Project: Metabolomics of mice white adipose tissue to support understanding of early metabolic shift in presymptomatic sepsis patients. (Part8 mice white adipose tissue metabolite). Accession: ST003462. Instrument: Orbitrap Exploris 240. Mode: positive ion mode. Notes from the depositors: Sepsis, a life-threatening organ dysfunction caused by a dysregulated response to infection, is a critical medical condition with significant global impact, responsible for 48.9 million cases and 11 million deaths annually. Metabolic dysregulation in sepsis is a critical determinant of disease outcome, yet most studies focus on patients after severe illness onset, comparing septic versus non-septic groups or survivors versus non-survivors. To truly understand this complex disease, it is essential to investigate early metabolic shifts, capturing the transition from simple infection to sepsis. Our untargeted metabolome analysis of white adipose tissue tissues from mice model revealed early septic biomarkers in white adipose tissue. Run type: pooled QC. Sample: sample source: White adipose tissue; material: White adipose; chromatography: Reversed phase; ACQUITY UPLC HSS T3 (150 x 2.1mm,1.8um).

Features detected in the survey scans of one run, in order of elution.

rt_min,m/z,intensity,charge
4.77,230.175,1.0e5,-
4.77,348.070,9.5e4,-
4.79,166.072,3.3e5,-
4.79,300.084,1.4e5,-
4.79,159.065,7.2e4,-
4.80,323.064,3.8e5,-
4.80,127.050,3.2e5,-
4.80,225.087,2.3e5,-
4.80,253.067,1.9e5,-
4.80,340.090,1.2e5,-
4.80,225.027,1.1e5,-
4.80,303.145,1.0e5,-
4.80,81.033,1.0e5,-
4.80,89.071,8.4e4,-
4.81,339.059,8.5e5,1
4.81,242.114,4.1e5,-
4.81,97.028,1.4e5,-
4.81,217.068,7.8e4,-
4.81,227.032,7.3e4,-
4.82,229.155,4.1e5,-
4.82,236.128,3.3e5,1
4.82,407.207,8.0e4,-
4.82,218.175,7.7e4,-
4.83,288.203,5.1e5,1
4.84,156.138,5.3e5,1
4.84,276.144,3.1e5,-
4.86,121.065,1.5e5,-
4.86,416.262,1.5e5,-
4.86,215.103,8.3e4,-
4.87,261.090,9.5e4,-
4.87,222.656,9.2e4,-
4.87,279.101,8.2e4,-
4.88,132.958,8.6e5,-
4.88,205.118,2.3e5,-
4.88,212.206,1.3e5,2
4.88,177.076,8.1e4,-
4.89,172.133,1.1e5,-
4.90,196.097,2.7e5,-
4.92,435.202,2.0e5,-
4.92,359.240,1.7e5,-
4.93,261.144,3.9e5,-
4.93,165.041,1.6e5,-
4.93,113.035,1.0e5,-
4.93,476.278,9.0e4,2
4.94,154.050,3.7e5,-
4.94,238.144,3.2e5,-
4.94,175.048,2.4e5,-
4.94,117.055,1.2e5,-
4.94,168.066,1.1e5,-
4.95,253.118,2.9e5,-
4.95,262.165,8.0e4,-
4.96,403.230,7.3e4,-
4.98,178.123,1.2e5,-
4.98,482.236,1.1e5,-
4.98,176.092,9.7e4,-
4.99,478.108,2.7e5,-
4.99,131.070,2.0e5,-
5.00,86.096,4.7e5,-
5.00,385.129,2.7e5,-
5.00,126.066,2.5e5,-
5.00,232.154,1.4e5,-
5.01,322.107,3.3e5,-
5.01,246.206,2.5e5,-
5.02,247.111,8.7e5,1
5.02,431.141,2.9e5,-
5.02,340.198,7.5e4,-
5.03,261.144,5.3e5,-
5.03,436.272,3.3e5,2
5.03,257.113,1.4e5,-
5.03,354.285,1.2e5,-
5.05,322.187,7.1e5,1
5.05,359.240,2.2e5,-
5.05,119.959,1.8e5,-
5.05,159.028,1.3e5,-
5.05,148.097,7.9e4,-
5.06,153.066,5.8e5,1
5.06,138.043,5.2e5,-
5.06,599.090,4.6e5,1
5.06,369.013,3.4e5,-
5.06,310.176,3.1e5,1
5.06,313.126,3.0e5,-
5.06,327.122,1.7e5,-
5.06,197.059,1.4e5,-
5.06,457.154,1.1e5,-
5.06,315.679,9.4e4,-
5.06,489.997,8.5e4,-
5.06,199.128,8.0e4,-
5.07,362.086,8.0e5,1
5.07,412.249,1.0e5,-
5.07,375.235,9.0e4,-
5.08,417.246,2.4e5,1
5.08,348.036,1.4e5,-
5.08,201.123,1.3e5,-
5.08,350.034,8.3e4,-
5.09,307.122,4.6e5,-
5.09,402.246,2.4e5,-
5.09,314.091,1.5e5,-
5.09,345.224,1.3e5,-
5.09,274.176,1.2e5,-
5.09,149.081,7.6e4,-
5.10,359.265,1.5e5,-
5.11,199.180,4.1e5,1
5.11,306.081,3.1e5,-
5.11,246.206,1.8e5,-
5.13,271.075,8.3e5,1
5.13,86.096,3.0e5,-
5.13,527.678,1.8e5,3
5.13,189.123,1.6e5,-
5.13,331.234,9.4e4,-
5.14,203.139,8.3e5,-
5.14,348.070,2.5e5,-
5.15,181.064,4.6e5,-
5.15,173.078,3.6e5,-
5.15,311.127,3.3e5,-
5.15,168.123,2.6e5,-
5.15,133.086,2.6e5,-
5.15,280.129,1.8e5,-
5.15,187.144,1.3e5,-
5.15,293.116,9.6e4,-
5.16,409.220,7.4e4,-
5.18,527.161,6.0e5,-
5.18,159.028,5.4e5,-
5.18,114.091,3.2e5,-
5.18,138.043,3.1e5,-
5.18,569.099,2.5e5,-
5.18,332.042,1.8e5,-
5.18,297.131,1.2e5,-
5.18,90.055,1.1e5,-
5.18,114.055,9.3e4,-
5.18,334.040,7.6e4,-
5.20,243.183,8.7e5,2
5.20,485.359,4.0e5,-
5.20,236.128,3.1e5,1
5.20,253.118,2.5e5,-
5.20,334.690,1.9e5,-
5.20,487.299,1.2e5,-
5.20,460.276,1.0e5,-
5.21,99.044,4.6e5,-
5.21,254.161,7.8e4,-
5.22,362.086,8.1e5,-
5.22,244.191,7.3e5,-
5.22,451.276,3.0e5,-
5.22,451.026,3.0e5,2
5.22,359.240,1.4e5,-
5.23,310.140,4.2e5,-
5.23,373.185,3.6e5,2
5.23,276.144,1.5e5,-
5.23,331.234,1.4e5,-
5.24,86.096,2.1e5,-
5.24,211.105,8.2e4,-
5.24,605.704,8.0e4,3
5.25,306.060,5.1e5,-
5.25,160.076,4.7e5,-
5.25,153.041,4.2e5,-
5.25,153.054,3.9e5,-
5.25,135.030,1.8e5,-
5.25,380.185,1.2e5,-
5.25,110.035,9.9e4,-
5.25,128.045,7.4e4,-
5.26,347.052,1.6e5,-
5.26,349.050,7.9e4,-
5.27,165.031,2.8e5,-
5.27,260.160,2.0e5,-
5.27,219.134,1.9e5,-
5.27,159.013,1.1e5,-
5.27,171.113,1.1e5,-
5.27,624.880,1.1e5,2
5.29,245.100,4.2e5,1
5.29,359.240,3.8e5,-
5.29,462.269,3.0e5,2
5.29,455.748,1.3e5,-
5.30,253.118,4.2e5,-
5.30,240.102,1.4e5,-
5.30,224.122,1.1e5,-
5.30,240.144,1.0e5,-
5.31,132.102,7.8e5,-
5.31,72.081,5.7e5,-
5.31,372.206,1.5e5,-
5.31,235.111,1.3e5,-
5.32,80.049,7.1e5,-
5.32,488.283,1.8e5,-
5.33,419.002,2.3e5,2
5.33,419.253,1.6e5,-
5.33,576.306,1.5e5,3
5.33,209.092,1.2e5,-
5.33,301.679,1.1e5,-
5.33,154.038,8.8e4,-
5.34,362.086,4.4e5,-
5.34,539.326,3.7e5,3
5.34,323.039,3.5e5,-
5.34,133.050,2.7e5,-
5.34,389.251,2.1e5,-
5.34,445.008,1.8e5,-
5.34,345.225,1.6e5,-
5.34,136.014,1.1e5,-
5.34,154.025,1.1e5,-
5.34,836.997,1.1e5,2
5.34,292.133,9.6e4,-
5.34,255.207,9.4e4,-
5.34,122.096,8.2e4,-
5.34,608.706,7.5e4,3
5.36,294.145,6.9e5,-
5.36,235.658,2.7e5,-
5.36,446.016,2.3e5,-
5.36,276.108,2.1e5,1
5.36,368.073,1.6e5,-
5.36,201.123,1.5e5,-
5.36,567.005,1.3e5,3
5.36,311.124,1.1e5,-
5.37,290.160,3.1e5,-
5.37,416.262,1.1e5,-
5.37,563.340,7.4e4,-
5.38,303.145,3.5e5,-
5.38,250.144,2.9e5,1
5.38,220.146,1.7e5,-
5.38,276.180,1.6e5,-
5.39,98.175,8.4e5,-
5.39,294.181,2.2e5,-
5.39,150.055,1.5e5,-
5.39,624.711,1.4e5,3
5.39,101.060,1.3e5,-
5.39,151.061,8.1e4,-
5.40,375.235,1.5e5,-
5.40,97.169,1.4e5,-
5.40,397.172,1.3e5,-
5.40,81.148,9.2e4,-
5.40,250.191,7.3e4,-
5.41,474.267,1.0e5,-
5.41,411.745,1.0e5,-
5.41,199.108,9.1e4,-
5.42,74.096,3.8e5,-
5.43,81.033,4.5e5,-
5.43,267.134,3.9e5,-
5.43,113.000,3.8e5,-
5.43,354.106,3.0e5,-
5.43,260.160,2.7e5,-
5.43,127.050,2.4e5,-
5.43,144.065,2.3e5,-
5.43,452.251,2.3e5,-
5.43,235.111,1.3e5,-
5.43,239.043,1.3e5,-
5.43,146.081,1.2e5,-
5.45,88.112,5.9e5,-
5.45,298.115,3.3e5,-
5.45,116.071,2.5e5,-
5.45,274.091,2.0e5,-
5.45,309.161,2.0e5,-
5.45,457.762,1.4e5,-
5.45,167.082,1.3e5,-
5.45,71.086,1.2e5,-
5.45,239.175,7.3e4,-
5.46,330.185,2.8e5,-
5.46,296.116,1.2e5,-
5.46,100.112,1.1e5,-
5.46,332.181,8.2e4,-
5.46,114.066,7.6e4,-
5.47,69.045,4.7e5,-
5.47,138.128,3.9e5,1
5.47,465.293,3.5e5,2
5.47,288.203,2.5e5,-
5.47,265.195,2.1e5,-
5.47,144.138,2.0e5,-
5.47,281.113,1.8e5,-
5.47,522.651,1.6e5,3
5.48,340.198,1.6e5,-
5.49,239.149,2.7e5,-
5.49,256.175,1.8e5,-
5.49,806.801,1.2e5,3
5.49,691.832,1.1e5,-
5.50,252.159,7.7e5,1
5.50,496.628,3.2e5,3
5.50,138.092,2.8e5,-
5.50,433.751,1.2e5,-
5.50,806.968,1.1e5,-
5.50,296.043,9.8e4,-
5.50,406.011,7.5e4,-
5.51,137.087,9.2e5,-
5.51,596.295,5.6e5,-
5.51,612.263,4.2e5,-
5.51,109.092,3.9e5,-
5.51,744.438,3.8e5,2
5.51,446.182,3.0e5,-
5.51,635.753,3.0e5,-
5.51,291.064,2.0e5,-
5.51,582.012,1.9e5,3
5.51,129.128,1.8e5,-
5.51,423.167,1.8e5,-
5.51,628.734,1.7e5,-
5.51,88.968,1.5e5,-
5.51,315.064,1.4e5,-
5.51,697.827,1.2e5,-
5.51,272.066,9.6e4,-
5.51,419.316,8.9e4,-
5.51,305.080,8.1e4,-
5.51,370.208,7.7e4,-
5.52,126.118,8.7e5,-
5.52,643.275,8.2e5,1
5.52,823.343,6.8e5,-
5.52,243.097,6.3e5,-
5.52,175.134,4.7e5,-
5.52,664.172,3.2e5,1
5.52,470.146,3.2e5,-
5.52,642.267,2.7e5,-
5.52,595.288,2.7e5,-
5.52,745.431,2.4e5,-
5.52,172.124,2.2e5,-
5.52,81.033,2.0e5,-
5.52,274.213,1.9e5,-
5.52,136.081,1.9e5,-
5.52,195.112,1.8e5,-
5.52,113.087,1.7e5,-
5.52,155.097,1.6e5,-
5.52,258.089,1.4e5,-
5.52,108.086,9.0e4,-
5.52,273.054,8.2e4,-
5.52,391.997,8.0e4,-
5.52,492.128,7.7e4,-
5.53,507.170,5.4e5,-
5.53,221.095,3.3e5,-
5.53,281.053,2.8e5,-
5.53,360.214,2.4e5,-
5.53,664.249,2.3e5,1
5.53,117.055,2.1e5,-
5.53,567.877,2.1e5,-
5.53,225.196,1.8e5,-
5.53,815.397,1.8e5,-
5.53,485.188,1.3e5,-
5.53,283.263,7.8e4,-
5.55,215.139,1.2e5,-
5.56,373.281,6.6e5,-
5.56,209.102,4.7e5,-
5.56,233.149,2.9e5,-
5.56,100.076,1.9e5,-
5.56,227.139,1.8e5,-
5.56,171.113,1.4e5,-
5.56,163.096,1.3e5,-
5.56,231.084,1.0e5,-
5.56,191.091,8.9e4,-
5.57,188.068,4.9e5,-
5.57,149.060,4.4e5,-
5.57,266.011,3.5e5,-
5.57,208.133,2.5e5,-
5.57,604.331,2.5e5,3
5.57,131.049,2.5e5,-
5.57,399.193,2.0e5,-
5.57,487.257,1.6e5,2
5.57,418.266,1.4e5,-
5.57,103.054,1.3e5,-
5.57,421.256,1.2e5,-
5.57,497.259,1.1e5,-
5.57,188.092,8.3e4,-
5.57,659.342,7.8e4,-
5.58,349.154,1.7e5,-
5.58,373.256,1.5e5,-
5.58,453.751,1.3e5,-
5.58,453.500,1.3e5,2
5.58,184.170,1.0e5,-
5.58,775.646,9.1e4,-
5.59,249.127,7.4e5,1
5.59,384.772,5.8e5,2
5.59,389.251,3.4e5,-
5.59,418.753,3.3e5,2
5.60,300.217,4.2e5,-
5.60,221.170,4.0e5,-
5.60,417.246,1.1e5,-
5.60,542.330,9.0e4,-
5.60,555.307,8.3e4,-
5.61,545.306,3.5e5,3
5.63,260.160,2.9e5,-
5.63,480.257,2.7e5,-
5.63,222.149,2.3e5,1
5.63,264.159,1.2e5,-
5.63,215.093,9.7e4,-
5.64,203.139,1.3e5,-
5.64,234.178,9.8e4,-
5.64,467.348,9.8e4,-
5.64,290.171,8.6e4,-
5.64,136.112,8.2e4,-
5.65,253.118,6.7e5,-
5.65,295.129,4.5e5,-
5.65,344.685,8.8e4,-
5.66,785.451,2.4e5,-
5.66,180.102,9.9e4,-
5.66,471.510,8.9e4,-
5.66,673.246,7.2e4,-
5.67,281.149,8.2e5,1
5.67,217.105,5.6e5,-
5.67,177.112,5.2e5,-
5.67,398.141,2.9e5,-
5.67,107.070,2.7e5,-
5.67,785.286,1.6e5,3
5.67,212.149,1.4e5,-
5.67,785.787,1.4e5,-
5.67,673.532,9.5e4,-
5.67,286.176,8.9e4,-
5.67,785.118,8.8e4,1
5.67,673.389,7.3e4,-
5.68,475.312,3.6e5,2
5.68,265.645,2.1e5,-
5.68,127.075,1.1e5,-
